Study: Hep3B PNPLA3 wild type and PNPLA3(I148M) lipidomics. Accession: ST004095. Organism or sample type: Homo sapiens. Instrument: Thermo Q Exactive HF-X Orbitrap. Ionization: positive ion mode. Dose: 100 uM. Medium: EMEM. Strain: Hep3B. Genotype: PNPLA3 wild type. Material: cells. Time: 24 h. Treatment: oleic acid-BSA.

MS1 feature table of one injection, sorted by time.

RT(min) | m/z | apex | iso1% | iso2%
8.81 | 352.245 | 6.5e5 | - | -
8.82 | 874.543 | 9.0e5 | 61 | -
8.82 | 674.619 | 8.2e5 | - | -
8.82 | 597.487 | 7.3e5 | 49 | -
8.87 | 800.520 | 3.5e6 | 53 | 17
8.87 | 637.624 | 1.3e6 | - | -
8.88 | 780.543 | 6.2e6 | - | -
8.88 | 738.529 | 1.3e6 | 45 | -
8.88 | 285.242 | 9.4e5 | 21 | -
8.88 | 855.573 | 9.2e5 | - | -
8.90 | 721.501 | 6.5e5 | 40 | -
8.91 | 566.454 | 2.2e6 | - | -
8.91 | 865.571 | 6.1e5 | - | -
8.92 | 728.522 | 6.1e6 | 41 | -
8.92 | 803.521 | 4.8e6 | 32 | -
8.92 | 702.506 | 3.3e6 | 44 | -
8.92 | 781.546 | 1.8e6 | - | -
8.92 | 824.579 | 1.6e6 | 56 | -
8.92 | 854.569 | 1.6e6 | - | -
8.92 | 712.527 | 9.9e5 | 38 | -
8.92 | 894.585 | 8.8e5 | 51 | -
8.92 | 866.587 | 7.6e5 | 49 | -
8.92 | 726.506 | 7.4e5 | 52 | -
8.92 | 860.608 | 7.3e5 | 54 | -
8.92 | 882.588 | 6.4e5 | 41 | -
8.94 | 900.559 | 4.0e6 | 56 | 20
8.94 | 623.503 | 3.2e6 | 49 | 13
8.94 | 750.564 | 3.1e6 | 44 | 12
8.94 | 1659.085 | 2.0e6 | 100 | 59
8.94 | 878.569 | 1.9e6 | 54 | 17
8.94 | 859.483 | 1.8e6 | 47 | 20
8.94 | 865.496 | 1.3e6 | 60 | 22
8.94 | 649.519 | 1.2e6 | 50 | -
8.94 | 1496.068 | 1.2e6 | 89 | 48
8.94 | 1664.040 | 9.6e5 | 97 | 50
8.96 | 883.533 | 1.4e6 | 46 | -
8.96 | 722.533 | 1.1e6 | - | -
8.96 | 713.498 | 6.6e5 | 42 | -
8.96 | 490.462 | 6.5e5 | 34 | -
8.97 | 697.525 | 7.3e6 | 42 | 11
9.00 | 782.497 | 1.7e6 | 47 | 17
9.06 | 271.151 | 6.3e5 | - | -
9.08 | 640.585 | 6.6e5 | - | -
9.08 | 772.548 | 6.5e5 | 45 | -
9.08 | 725.688 | 6.2e5 | 46 | -
9.09 | 657.592 | 4.7e6 | 50 | -
9.09 | 679.576 | 8.6e5 | 54 | -
9.11 | 769.499 | 1.7e6 | 43 | -
9.12 | 808.512 | 1.9e6 | 47 | 13
9.12 | 639.582 | 1.2e6 | - | -
9.12 | 674.620 | 7.5e5 | - | -
9.14 | 659.600 | 6.0e5 | - | -
9.15 | 706.480 | 1.7e6 | 47 | 14
9.15 | 776.578 | 1.3e6 | - | -
9.17 | 690.506 | 1.1e6 | - | -
9.18 | 1153.719 | 1.3e6 | 63 | 32
9.20 | 864.574 | 1.2e6 | 47 | -
9.20 | 637.624 | 1.1e6 | 43 | -
9.21 | 311.258 | 6.4e6 | 21 | -
9.21 | 700.488 | 6.3e6 | 45 | -
9.21 | 747.517 | 4.0e6 | 45 | 11
9.23 | 683.609 | 2.5e6 | 54 | -
9.23 | 716.463 | 7.7e5 | 53 | -
9.24 | 814.559 | 4.8e6 | 52 | -
9.24 | 361.273 | 2.4e6 | 21 | -
9.24 | 797.531 | 1.6e6 | 28 | -
9.24 | 739.514 | 1.0e6 | 51 | -
9.24 | 819.514 | 7.4e5 | - | -
9.24 | 758.472 | 6.5e5 | - | -
9.24 | 800.578 | 6.2e5 | - | -
9.29 | 854.569 | 4.9e6 | 58 | 21
9.29 | 659.513 | 9.3e5 | 36 | -
9.30 | 766.538 | 5.4e6 | 51 | 13
9.30 | 682.561 | 6.9e5 | - | -
9.32 | 781.533 | 7.9e5 | 49 | -
9.35 | 840.574 | 5.8e6 | 51 | 15
9.35 | 845.530 | 7.6e5 | 48 | -
9.35 | 1010.662 | 7.6e5 | 60 | -
9.37 | 387.289 | 2.4e6 | 28 | -
9.37 | 823.546 | 1.5e6 | 33 | -
9.37 | 634.479 | 7.9e5 | - | -
9.41 | 826.535 | 5.2e6 | 42 | -
9.41 | 623.503 | 3.3e6 | 41 | 11
9.41 | 883.533 | 1.2e6 | 44 | -
9.41 | 784.486 | 9.8e5 | 40 | -
9.41 | 717.526 | 8.2e5 | 40 | -
9.41 | 724.493 | 7.1e5 | - | -
9.41 | 905.515 | 6.1e5 | 48 | -
9.42 | 337.273 | 6.7e6 | 22 | -
9.42 | 900.560 | 3.9e6 | 58 | 19
9.42 | 773.532 | 3.6e6 | 50 | 11
9.42 | 795.516 | 1.5e6 | 46 | -
9.42 | 621.487 | 9.4e5 | 46 | -
9.42 | 812.523 | 9.4e5 | 57 | 38
9.42 | 842.509 | 5.9e5 | 59 | 37
9.44 | 363.289 | 9.4e5 | 25 | -
9.44 | 720.537 | 6.7e5 | 39 | -
9.46 | 716.521 | 2.3e6 | - | -
9.46 | 874.557 | 1.4e6 | 48 | -
9.46 | 816.574 | 1.3e6 | 60 | 28
9.46 | 727.574 | 1.2e6 | - | -
9.47 | 880.585 | 1.7e6 | 56 | 20
9.47 | 710.022 | 9.6e5 | 43 | -
9.47 | 698.556 | 8.8e5 | 35 | -
9.47 | 704.429 | 6.4e5 | - | -
9.47 | 862.478 | 6.0e5 | 50 | -
9.49 | 662.475 | 1.6e6 | - | -
9.49 | 699.086 | 9.1e5 | - | -
9.49 | 1408.038 | 8.2e5 | 70 | 41
9.50 | 776.519 | 3.2e6 | 49 | -
9.50 | 728.577 | 7.6e5 | - | -
9.50 | 705.597 | 7.3e5 | - | -
9.50 | 794.492 | 7.1e5 | - | -
9.51 | 742.478 | 1.7e6 | 59 | 19
9.51 | 749.559 | 8.4e5 | - | -
9.53 | 649.518 | 2.5e6 | 65 | 18
9.53 | 909.547 | 1.2e6 | 56 | 18
9.53 | 682.480 | 1.1e6 | 39 | -
9.55 | 926.574 | 3.9e6 | 58 | 19
9.56 | 748.553 | 1.6e6 | - | -
9.58 | 750.507 | 2.0e6 | 54 | -
9.59 | 704.595 | 1.6e6 | - | -
9.59 | 623.502 | 1.3e6 | - | -
9.59 | 704.618 | 7.1e5 | - | -
9.59 | 708.479 | 6.9e5 | 36 | -
9.61 | 704.579 | 1.8e6 | - | -
9.61 | 608.464 | 1.4e6 | 28 | -
9.61 | 700.527 | 1.3e6 | - | -
9.61 | 830.498 | 1.2e6 | 60 | -
9.61 | 566.419 | 8.1e5 | 39 | -
9.62 | 712.491 | 6.4e6 | 47 | 17
9.62 | 677.559 | 4.4e6 | 41 | 14
9.64 | 830.569 | 6.8e6 | 53 | 19
9.65 | 663.478 | 7.6e5 | - | -
9.67 | 924.269 | 8.6e5 | 79 | 69
9.67 | 1434.050 | 6.1e5 | - | -
9.67 | 524.504 | 5.8e5 | 51 | -
9.68 | 742.538 | 1.6e6 | - | -
9.73 | 649.518 | 1.5e6 | - | -
9.73 | 726.543 | 1.3e6 | 42 | -
9.73 | 856.511 | 1.1e6 | 72 | 29
9.73 | 820.508 | 9.3e5 | - | -
9.74 | 768.493 | 2.3e6 | 52 | -
9.74 | 214.433 | 7.7e5 | - | -
9.74 | 888.496 | 7.6e5 | - | -
9.74 | 730.439 | 7.4e5 | - | -
9.76 | 859.533 | 8.1e6 | 51 | 13
9.76 | 788.522 | 4.5e6 | 47 | 12
9.76 | 1249.739 | 1.6e6 | 74 | 27
9.76 | 597.488 | 1.5e6 | 52 | -
9.76 | 760.487 | 1.2e6 | - | -
9.76 | 1040.674 | 1.2e6 | 62 | -
9.76 | 676.526 | 9.4e5 | - | -
9.76 | 736.547 | 7.1e5 | 56 | -
9.76 | 737.361 | 6.8e5 | - | -
9.77 | 1227.757 | 3.5e6 | 68 | 29
9.77 | 881.515 | 2.0e6 | 54 | -
9.77 | 730.598 | 1.7e6 | 51 | -
9.77 | 1244.783 | 1.6e6 | 76 | -
9.79 | 689.493 | 1.4e6 | - | -
9.79 | 761.533 | 1.1e6 | 58 | -
9.79 | 1468.038 | 8.1e5 | 79 | 40
9.79 | 725.790 | 6.3e5 | - | -
9.80 | 692.567 | 2.4e6 | - | -
9.80 | 778.561 | 2.4e6 | 36 | -
9.80 | 523.472 | 1.4e6 | 36 | -
9.80 | 1510.083 | 7.2e5 | 84 | 64
9.80 | 761.492 | 6.6e5 | - | -
9.80 | 730.657 | 6.4e5 | 63 | -
9.80 | 694.883 | 5.8e5 | - | -
9.82 | 688.491 | 3.7e6 | 38 | -
9.82 | 325.273 | 2.0e6 | 19 | -
9.82 | 775.577 | 1.0e6 | - | -
9.82 | 1460.068 | 8.3e5 | 115 | -
9.82 | 369.351 | 8.3e5 | - | -
9.82 | 780.470 | 7.3e5 | - | -
9.82 | 784.567 | 6.5e5 | - | -
9.83 | 711.541 | 7.1e6 | 45 | 11
9.83 | 816.574 | 4.0e6 | 39 | -
9.83 | 721.586 | 1.3e6 | - | -
9.83 | 799.549 | 1.1e6 | - | -
9.83 | 826.595 | 6.9e5 | - | -
9.83 | 821.530 | 5.9e5 | - | -
9.84 | 840.574 | 7.1e6 | 54 | 17
9.84 | 856.585 | 5.0e6 | 57 | 17
9.84 | 387.289 | 2.6e6 | 28 | -
9.84 | 340.292 | 1.9e6 | - | -
9.84 | 823.549 | 1.7e6 | 37 | -
9.84 | 363.289 | 1.5e6 | 33 | -
9.84 | 750.564 | 1.3e6 | 48 | -
9.84 | 845.530 | 9.1e5 | - | -
9.84 | 766.595 | 6.3e5 | - | -
9.86 | 774.572 | 2.1e6 | - | -
9.88 | 907.530 | 6.6e6 | 52 | 20
9.88 | 852.559 | 5.0e6 | 54 | 20
9.88 | 724.797 | 1.5e6 | - | -
9.88 | 736.345 | 1.5e6 | - | -
9.88 | 1615.080 | 1.4e6 | 90 | 59
9.88 | 838.558 | 1.3e6 | 44 | -
9.88 | 924.502 | 8.8e5 | - | -
9.88 | 929.513 | 8.4e5 | 66 | -
9.88 | 577.510 | 7.7e5 | - | -
9.88 | 731.480 | 7.5e5 | - | -
9.88 | 1574.102 | 6.4e5 | 104 | -
9.89 | 1787.118 | 2.8e6 | 110 | 63
9.89 | 1770.088 | 7.3e5 | 127 | -
9.91 | 214.429 | 8.3e5 | - | -
9.91 | 698.498 | 7.0e5 | - | -
9.91 | 1793.076 | 6.7e5 | 42 | -
9.91 | 958.601 | 5.9e5 | - | -
9.91 | 930.600 | 5.8e5 | - | -
9.92 | 923.496 | 1.2e6 | - | -
9.92 | 1669.056 | 7.5e5 | - | -
9.93 | 549.487 | 7.1e6 | 46 | 10
9.93 | 227.070 | 9.2e5 | - | -
9.93 | 743.541 | 7.0e5 | - | -
9.93 | 743.481 | 6.2e5 | - | -
9.95 | 792.553 | 6.9e6 | 50 | -
9.95 | 806.495 | 1.3e6 | 50 | -
9.95 | 911.564 | 8.0e5 | - | -
9.95 | 282.279 | 6.5e5 | - | -
9.95 | 814.535 | 6.3e5 | - | -
9.97 | 720.496 | 1.1e6 | - | -
9.97 | 600.507 | 1.1e6 | - | -
9.98 | 928.591 | 2.5e6 | 57 | -
9.98 | 651.535 | 1.6e6 | 57 | 17
9.98 | 721.502 | 1.1e6 | - | -
9.98 | 756.476 | 1.1e6 | - | -
9.98 | 536.504 | 7.7e5 | - | -
10.03 | 719.570 | 2.9e6 | 42 | -
10.04 | 778.535 | 7.2e6 | 49 | -
10.04 | 722.570 | 8.3e5 | - | -
10.04 | 794.507 | 5.9e5 | - | -
10.04 | 280.263 | 5.8e5 | - | -
10.06 | 861.547 | 1.1e6 | 59 | -
10.06 | 686.556 | 6.2e5 | 57 | -
10.07 | 818.569 | 5.8e6 | 55 | 15
10.07 | 750.507 | 5.1e6 | 41 | -
10.07 | 601.519 | 2.8e6 | 40 | -
10.07 | 878.575 | 2.8e6 | 62 | 33
10.07 | 832.511 | 2.4e6 | 58 | -
10.07 | 738.533 | 1.5e6 | - | -
10.07 | 848.475 | 6.3e5 | - | -
10.08 | 575.503 | 7.6e6 | 43 | -
10.08 | 715.574 | 4.6e6 | 41 | 12
10.08 | 764.548 | 2.5e6 | - | -
10.10 | 787.982 | 1.3e6 | - | -
10.10 | 747.517 | 1.1e6 | 66 | -
10.10 | 1590.074 | 1.0e6 | 68 | -
10.10 | 1620.047 | 5.7e5 | 98 | -
10.12 | 780.619 | 2.4e6 | - | -
10.12 | 882.599 | 1.6e6 | 72 | -
10.12 | 1510.083 | 1.0e6 | 88 | 55
10.12 | 870.523 | 9.9e5 | - | -
10.12 | 781.665 | 6.4e5 | - | -
10.13 | 818.509 | 4.1e6 | 47 | 22
10.13 | 824.591 | 3.0e6 | 48 | -
10.13 | 864.509 | 6.5e5 | - | -
10.13 | 786.560 | 6.3e5 | - | -
10.13 | 1528.065 | 6.1e5 | - | -
10.15 | 1560.101 | 3.3e6 | 86 | 49
10.15 | 803.038 | 1.4e6 | - | -
10.15 | 791.543 | 9.6e5 | 91 | -
10.15 | 1537.105 | 7.3e5 | - | -
10.15 | 409.754 | 7.3e5 | - | -
10.15 | 938.510 | 6.9e5 | - | -
10.15 | 1582.081 | 5.9e5 | 72 | -
10.16 | 836.544 | 4.0e6 | 49 | 24
10.16 | 1041.703 | 3.2e6 | 65 | 28
10.16 | 520.508 | 2.0e6 | 53 | -
10.17 | 1046.658 | 3.8e6 | 54 | 18
10.17 | 774.221 | 2.4e6 | - | -
10.17 | 786.965 | 2.4e6 | - | -
10.17 | 1006.669 | 2.1e6 | 50 | -
10.17 | 835.588 | 1.5e6 | - | -
10.17 | 781.624 | 1.4e6 | - | -
10.17 | 775.210 | 1.2e6 | - | -
10.17 | 780.138 | 6.5e5 | - | -
10.17 | 703.541 | 6.1e5 | - | -
10.19 | 776.521 | 6.1e6 | 45 | -
10.19 | 1563.115 | 6.7e5 | - | -
10.19 | 805.052 | 6.2e5 | - | -
10.21 | 814.560 | 2.2e6 | 53 | -
10.21 | 844.526 | 2.1e6 | - | -
10.22 | 1586.116 | 2.1e6 | 93 | 52
10.22 | 1536.100 | 8.3e5 | - | -
10.23 | 524.504 | 1.5e6 | - | -
10.23 | 1541.050 | 7.0e5 | - | -
10.25 | 845.530 | 1.1e6 | 55 | -
10.25 | 790.535 | 1.0e6 | - | -
10.26 | 786.531 | 4.2e6 | 52 | -
10.26 | 1544.069 | 3.9e6 | 103 | -
10.26 | 1476.005 | 3.0e6 | 78 | 52
10.26 | 1518.051 | 2.9e6 | 86 | 54
10.26 | 760.486 | 2.9e6 | 61 | -
10.26 | 847.602 | 2.8e6 | 57 | -
10.26 | 813.305 | 1.6e6 | - | -
10.26 | 799.917 | 1.5e6 | - | -
10.26 | 850.605 | 1.4e6 | 65 | -
10.26 | 389.305 | 1.2e6 | - | -
10.26 | 1612.130 | 1.1e6 | 65 | -
10.26 | 800.908 | 8.2e5 | - | -
10.26 | 341.305 | 8.0e5 | - | -
10.26 | 814.321 | 7.6e5 | - | -
10.26 | 732.673 | 7.5e5 | - | -
10.26 | 1468.041 | 7.4e5 | - | -
10.28 | 570.547 | 3.3e6 | 45 | -
10.28 | 842.588 | 2.6e6 | 63 | -
10.28 | 840.575 | 1.7e6 | 52 | -
10.28 | 752.559 | 1.2e6 | 56 | -
10.28 | 1494.065 | 1.1e6 | - | -
10.28 | 702.535 | 1.1e6 | - | -
10.28 | 825.559 | 1.0e6 | - | -
10.28 | 689.527 | 5.7e5 | - | -
10.29 | 665.532 | 1.3e6 | - | -
10.29 | 824.546 | 7.6e5 | - | -
10.29 | 676.490 | 7.5e5 | - | -
10.29 | 1456.039 | 7.4e5 | 72 | -
10.31 | 1502.022 | 3.7e6 | 95 | 49
10.31 | 866.590 | 2.7e6 | 49 | -
10.31 | 1546.078 | 2.1e6 | - | -
10.31 | 385.274 | 1.5e6 | - | -
10.31 | 367.321 | 1.3e6 | - | -
10.31 | 884.607 | 1.2e6 | 62 | -
10.31 | 849.562 | 7.7e5 | - | -
10.31 | 772.515 | 7.0e5 | - | -
10.31 | 201.639 | 6.1e5 | - | -
10.32 | 1495.058 | 1.1e6 | 45 | -
10.34 | 664.527 | 2.9e6 | - | -
10.34 | 1570.084 | 2.8e6 | 97 | 55
10.34 | 808.486 | 6.9e5 | - | -
10.34 | 386.341 | 6.2e5 | - | -
10.35 | 1482.053 | 1.4e6 | - | -
10.37 | 601.519 | 4.6e6 | 52 | -
10.37 | 878.574 | 3.3e6 | 49 | -
10.37 | 1513.045 | 2.5e6 | 93 | 55
10.37 | 708.610 | 1.5e6 | 26 | -
10.37 | 1547.081 | 1.0e6 | - | -
10.37 | 577.517 | 9.5e5 | - | -
10.37 | 1550.023 | 7.6e5 | 129 | -
10.37 | 666.603 | 6.4e5 | - | -
10.38 | 786.500 | 7.7e6 | 51 | -
10.38 | 749.532 | 7.4e6 | 52 | -
10.38 | 668.617 | 4.4e6 | 26 | -
10.38 | 771.515 | 1.8e6 | - | -
10.38 | 758.380 | 1.6e6 | - | -
10.38 | 770.739 | 1.5e6 | - | -
10.38 | 1521.072 | 1.3e6 | 58 | -
10.38 | 861.547 | 9.3e5 | - | -
10.38 | 802.473 | 8.0e5 | - | -
10.40 | 1483.055 | 1.1e6 | 76 | -
10.40 | 1562.045 | 7.6e5 | - | -
10.40 | 1508.068 | 7.5e5 | 88 | -
10.40 | 764.909 | 6.3e5 | - | -
10.41 | 1539.063 | 5.0e6 | 107 | 63
10.41 | 727.670 | 1.1e6 | 70 | -
10.41 | 1649.066 | 1.1e6 | 92 | 63
10.43 | 702.651 | 6.5e6 | - | -
10.43 | 885.548 | 3.5e6 | 59 | -
10.43 | 822.527 | 3.2e6 | 48 | -
10.43 | 790.560 | 1.4e6 | 70 | -
10.43 | 1493.079 | 9.0e5 | - | -
10.43 | 743.676 | 7.2e5 | - | -
10.43 | 1677.117 | 7.0e5 | - | -
10.43 | 246.101 | 6.0e5 | - | -
10.44 | 492.477 | 4.2e6 | 37 | -
10.44 | 726.506 | 3.4e6 | 45 | 19
10.44 | 510.488 | 3.4e6 | 36 | -
10.44 | 785.579 | 1.9e6 | - | -
10.44 | 532.470 | 1.5e6 | 47 | -
10.44 | 384.325 | 8.1e5 | - | -
10.44 | 722.570 | 7.0e5 | - | -
10.46 | 707.606 | 2.8e6 | - | -
10.46 | 1050.693 | 1.0e6 | 68 | -
10.47 | 862.625 | 4.8e6 | 48 | 20
10.47 | 729.661 | 4.3e6 | 50 | 14
10.47 | 691.574 | 2.0e6 | 37 | -
10.47 | 1582.113 | 1.2e6 | - | -
10.47 | 866.576 | 6.9e5 | - | -
10.47 | 816.549 | 6.2e5 | - | -
10.49 | 755.557 | 2.3e6 | - | -
10.49 | 690.542 | 1.3e6 | - | -
10.49 | 858.598 | 1.0e6 | - | -
10.49 | 1680.134 | 9.6e5 | - | -
10.49 | 698.556 | 7.1e5 | - | -
10.49 | 844.614 | 7.0e5 | - | -
10.49 | 820.517 | 6.9e5 | - | -
10.49 | 589.518 | 6.6e5 | - | -
10.50 | 750.566 | 3.6e6 | 41 | -
10.50 | 887.563 | 3.5e6 | 52 | 19
10.50 | 813.498 | 2.1e6 | 52 | -
10.50 | 1557.108 | 1.6e6 | 81 | 49
10.50 | 882.600 | 1.3e6 | 56 | -
10.50 | 868.606 | 1.2e6 | 64 | -
10.50 | 928.591 | 1.1e6 | 65 | -
10.50 | 313.321 | 7.0e5 | - | -
10.52 | 848.600 | 1.5e6 | - | -
10.52 | 1555.092 | 1.1e6 | 93 | -
10.52 | 821.588 | 8.9e5 | - | -
10.52 | 734.568 | 8.1e5 | - | -
